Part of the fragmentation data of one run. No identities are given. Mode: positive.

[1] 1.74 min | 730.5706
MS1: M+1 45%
184.0796   1000, 730.5694   788

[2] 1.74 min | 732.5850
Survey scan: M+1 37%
184.0815   1000, 732.5840   806

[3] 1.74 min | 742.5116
184.0815   499, 732.5803   1000

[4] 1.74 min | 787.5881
184.0796   1000, 185.0820   129

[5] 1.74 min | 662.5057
149.1372   87, 166.1753   44, 169.8111   44, 172.0047   44, 174.0845   44, 175.1189   44, 176.7948   44, 180.1499   44, 184.0795   376, 185.0780   44, 188.2307   44, 192.8633   87, 203.8414   87, 218.0499   44, 224.8487   44, 231.1020   44, 233.1854   44, 237.9697   44, 238.9463   44, 239.9357   44, 243.2495   44, 260.8917   44, 261.8824   44, 266.1594   44, 279.2219   44, 281.2805   44, 419.0215   44, 521.4780   1000, 526.7094   44, 537.7196   44, 545.1165   44, 547.4716   44, 548.8569   44, 610.4154   87, 617.6415   87, 650.2029   87

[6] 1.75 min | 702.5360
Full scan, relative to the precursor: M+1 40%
184.0814   1000, 702.5359   457

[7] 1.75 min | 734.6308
184.0795   1000, 185.0819   202, 186.0831   77

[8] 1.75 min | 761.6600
184.0795   1000, 185.0819   153, 186.0851   52, 734.5933   275

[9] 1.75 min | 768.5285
162.9608   78, 184.0775   633, 627.5547   191, 709.4553   297, 761.6226   1000

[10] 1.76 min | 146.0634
42.0351   500, 43.0009   500, 43.9843   500, 44.9288   428, 48.0260   428, 49.9975   428, 52.0554   428, 53.0027   500, 54.0391   500, 56.0503   500, 58.0876   500, 58.9951   500, 62.9295   500, 65.0372   500, 70.0679   500, 77.0484   500, 77.9106   500, 79.9080   500, 82.0656   500, 83.8873   500, 91.0558   1000, 91.9215   500, 100.0515   500, 101.0182   500, 101.9214   500, 105.0494   500, 108.9056   428, 113.0717   500, 117.0590   1000, 118.0799   500, 119.0731   500, 126.9720   500, 128.0702   1000, 129.0502   1000, 130.0403   500, 132.0739   500

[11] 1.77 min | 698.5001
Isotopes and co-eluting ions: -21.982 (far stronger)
147.0763   68, 150.1826   68, 169.0720   68, 184.0833   636, 199.0840   68, 205.9799   68, 219.0992   68, 221.0903   136, 257.9514   68, 258.7759   68, 281.0614   136, 301.1400   68, 334.3133   68, 335.0152   136, 351.7857   68, 352.0362   68, 358.2973   68, 360.0365   68, 369.1385   68, 378.7972   68, 447.3020   136, 453.3531   136, 455.9422   68, 467.3317   68, 477.1564   68, 480.3421   68, 492.1366   68, 493.8872   68, 499.5658   68, 519.1475   68, 519.6503   68, 523.3668   136, 527.3967   136, 557.4873   136, 639.4150   273, 698.5077   1000

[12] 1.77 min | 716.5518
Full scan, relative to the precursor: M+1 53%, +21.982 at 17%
184.0795   923, 575.5262   1000, 716.5555   484

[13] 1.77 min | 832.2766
168.0721   47, 184.0814   1000, 281.0661   47, 355.0830   136, 503.1374   47, 575.5330   555, 622.4288   47, 716.5743   333, 832.2729   92

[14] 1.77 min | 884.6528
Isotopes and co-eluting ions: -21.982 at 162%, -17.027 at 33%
184.0738   408, 188.9468   83, 259.3188   83, 306.9478   83, 345.4096   41, 350.3532   41, 355.1360   41, 359.9458   41, 360.0872   41, 360.3592   41, 362.3201   41, 366.1905   41, 367.3425   41, 369.2898   41, 369.7004   41, 384.4473   83, 389.0268   83, 392.4187   41, 394.0155   41, 394.4146   41, 395.1964   41, 395.9344   41, 399.7017   41, 401.6568   41, 461.3990   83, 557.4674   41, 600.0743   83, 626.5343   83, 639.8522   83, 679.9533   41, 727.0254   83, 803.5444   83, 832.2770   83, 832.6257   465, 867.5762   207, 884.6519   1000

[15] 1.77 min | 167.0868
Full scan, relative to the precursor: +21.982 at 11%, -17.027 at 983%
42.0396   44, 46.9827   44, 53.0426   44, 53.9833   44, 65.0417   87, 66.0418   44, 67.0553   539, 77.0435   131, 78.0347   87, 79.0610   44, 80.0538   175, 82.0083   44, 91.8891   44, 93.0581   131, 94.0668   1000, 95.0549   87, 104.0535   87, 106.0572   87, 107.0466   44, 108.0405   44, 109.0508   44, 119.0655   44, 121.0797   344, 122.0684   675, 126.0268   44, 134.0517   87, 138.0563   87, 148.0733   44, 149.0755   175, 150.0603   492, 165.1822   44

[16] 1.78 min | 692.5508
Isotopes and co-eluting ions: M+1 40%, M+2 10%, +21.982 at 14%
184.0795   1000, 692.5552   381

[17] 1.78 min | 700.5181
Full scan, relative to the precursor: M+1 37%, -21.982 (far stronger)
146.9843   45, 184.0814   1000, 517.4390   62, 641.4315   140, 692.5516   602, 700.5148   522

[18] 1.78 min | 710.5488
133.9639   62, 164.0157   94, 168.8254   62, 184.0776   193, 185.0819   125, 186.0870   62, 251.8931   62, 368.0215   62, 401.9892   62, 517.4454   62, 569.4735   1000, 604.2990   62, 641.4458   94, 667.4562   219, 680.8551   62, 700.5260   299

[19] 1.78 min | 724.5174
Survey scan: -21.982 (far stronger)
86.1002   80, 175.8059   40, 175.9102   40, 179.0143   40, 184.0795   549, 185.0914   40, 186.0928   40, 187.8492   40, 203.0476   80, 208.2613   40, 223.7858   40, 237.1185   40, 254.0389   40, 380.7445   40, 380.9036   40, 388.2981   40, 392.8253   40, 393.2906   40, 394.0072   40, 407.2756   40, 413.7393   40, 426.4011   40, 451.3206   80, 500.2729   40, 514.1674   80, 515.3695   40, 515.6088   40, 519.4645   80, 541.4445   159, 569.4836   159, 583.5071   159, 610.4155   80, 665.4499   292, 667.4708   80, 710.5751   119, 724.5115   1000

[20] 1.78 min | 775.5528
86.0989   51, 184.0757   1000, 185.0819   102, 186.0909   51, 257.7753   51, 263.9424   51, 286.1570   51, 337.9954   51, 456.1943   51, 552.1610   51, 718.5319   51, 724.5228   128, 731.5494   51, 743.5681   51, 745.5699   102, 757.5790   184, 768.6707   51, 773.2206   51

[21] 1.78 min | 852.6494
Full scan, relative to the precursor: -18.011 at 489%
184.0757   1000, 247.3103   274, 273.9724   274, 295.9944   137, 296.1057   137, 299.8051   137, 311.7703   137, 311.9242   137, 313.1441   137, 318.9955   137, 319.3847   137, 323.2087   137, 327.1622   137, 327.8489   137, 328.6535   137, 339.2264   137, 340.7527   137, 344.4204   137, 346.7848   137, 352.7353   137, 352.9174   137, 505.7668   274, 525.3331   274, 655.2908   137, 657.9089   137, 660.5466   137, 666.8065   137, 681.4273   137, 682.8257   137, 683.5715   137, 731.5607   274, 754.5764   549, 775.6337   549, 834.6464   686, 835.5643   412, 852.6395   784

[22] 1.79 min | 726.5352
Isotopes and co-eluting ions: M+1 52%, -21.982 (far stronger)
86.0976   21, 146.9861   39, 184.0815   49, 521.4783   15, 543.4578   73, 667.4601   207, 726.5332   1000

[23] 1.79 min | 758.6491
184.0815   1000

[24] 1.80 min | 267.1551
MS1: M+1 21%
58.0715   156, 64.8900   156, 67.9838   156, 77.9814   156, 81.0465   778, 98.9917   156, 101.0691   156, 103.8659   156, 117.0408   156, 122.0793   1000, 123.0860   467, 124.0891   467, 128.0767   156, 137.0477   156, 139.1020   467, 150.0827   311, 151.0934   156, 166.0758   156, 167.0970   622, 168.0995   156, 168.9698   156, 169.1123   156, 191.1439   156, 194.1008   156, 205.8509   156, 209.1466   467, 221.1490   156, 222.1365   156, 222.9542   156, 223.9626   156, 224.0930   156, 230.8159   156, 237.1489   311, 239.1615   878, 243.1970   156, 249.1438   156

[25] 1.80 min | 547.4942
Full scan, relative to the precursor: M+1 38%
47.0242   97, 67.0576   194, 69.0739   97, 71.0773   194, 73.0457   97, 81.0693   485, 83.0899   97, 85.1055   97, 95.0892   194, 97.1019   194, 99.0056   97, 121.1076   97, 122.0731   194, 123.0813   194, 125.1433   97, 135.1181   97, 137.1332   194, 139.1020   97, 141.1348   97, 167.0988   97, 187.9918   97, 196.9877   97, 219.2137   97, 236.9195   97, 237.2333   388, 248.9597   97, 277.3068   97, 282.9496   97, 305.1580   97, 338.3703   97, 345.0651   97, 388.1986   97, 388.6612   97, 393.1737   97, 411.9034   97, 547.5016   1000

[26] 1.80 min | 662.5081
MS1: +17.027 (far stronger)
44.0440   56, 72.0343   56, 81.0668   56, 83.0899   56, 164.1057   56, 180.0010   56, 184.0815   422, 244.3029   56, 248.2263   56, 269.0817   56, 277.0751   56, 288.3509   56, 311.2620   56, 326.2859   56, 330.0079   56, 345.7886   56, 363.9297   56, 370.8905   56, 376.8415   56, 406.2271   56, 423.4233   56, 436.9244   56, 437.6885   56, 457.1135   56, 493.4783   56, 506.5922   56, 519.4552   56, 519.8589   56, 521.4815   1000, 542.2986   56, 547.5016   111, 554.6011   56, 555.5878   56, 559.3773   56, 585.7637   56, 592.8839   56

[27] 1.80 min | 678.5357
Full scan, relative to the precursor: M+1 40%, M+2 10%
184.0796   1000, 678.5362   389

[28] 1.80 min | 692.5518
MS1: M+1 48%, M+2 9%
184.0796   1000, 692.5519   440

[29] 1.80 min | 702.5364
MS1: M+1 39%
184.0796   1000, 692.5556   104, 702.5364   459

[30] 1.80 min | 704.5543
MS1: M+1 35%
184.0796   1000, 704.5494   620

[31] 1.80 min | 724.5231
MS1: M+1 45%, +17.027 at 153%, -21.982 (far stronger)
184.0815   981, 704.5568   1000

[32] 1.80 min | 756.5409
184.0796   1000

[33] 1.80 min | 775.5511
184.0777   597, 185.0801   51, 756.5894   1000, 757.5909   64

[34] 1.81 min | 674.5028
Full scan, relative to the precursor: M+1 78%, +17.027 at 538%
184.0796   1000, 533.4822   91, 674.5045   270

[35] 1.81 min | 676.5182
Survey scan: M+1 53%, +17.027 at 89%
184.0796   1000, 676.5208   345

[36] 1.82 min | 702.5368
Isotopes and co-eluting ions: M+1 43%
184.0796   1000, 702.5366   532

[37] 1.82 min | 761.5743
184.0796   1000, 185.0820   138, 702.5366   133

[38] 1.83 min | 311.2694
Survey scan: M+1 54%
55.0563   500, 57.0692   500, 67.0553   500, 69.0739   750, 71.0205   250, 83.0886   750, 93.0677   250, 95.0864   500, 97.1033   500, 102.0804   250, 107.0902   250, 109.1081   500, 114.8616   250, 115.0832   250, 121.1107   500, 124.0390   250, 128.0528   250, 129.1397   250, 137.0691   250, 139.0821   250, 145.8382   250, 146.1048   250, 147.0917   250, 153.0830   250, 167.1097   250, 170.0640   250, 180.0726   250, 181.0755   750, 199.0980   250, 200.2080   250, 206.0627   250, 209.1344   250, 211.0840   250, 217.0323   250, 223.1200   250, 311.2719   1000

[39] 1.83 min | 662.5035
184.0815   441, 521.4751   1000

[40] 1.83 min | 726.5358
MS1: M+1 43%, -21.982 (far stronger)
86.0989   16, 146.9844   28, 184.0815   29, 521.4783   13, 543.4644   55, 667.4638   163, 708.5652   24, 726.5370   1000

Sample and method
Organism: Homo sapiens
Mass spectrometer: ABI Sciex 6600 TripleTOF
Genotype: wild type
Strain: MCF-7
Material: breast cancer cells
This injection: chromatography: Reversed phase; ACQUITY UPLC BEH Amide (100 x 2.1mm,1.7um)
Title: Untargeted metabolomic profile in control and YEATS4 knockdown MCF-7 cells
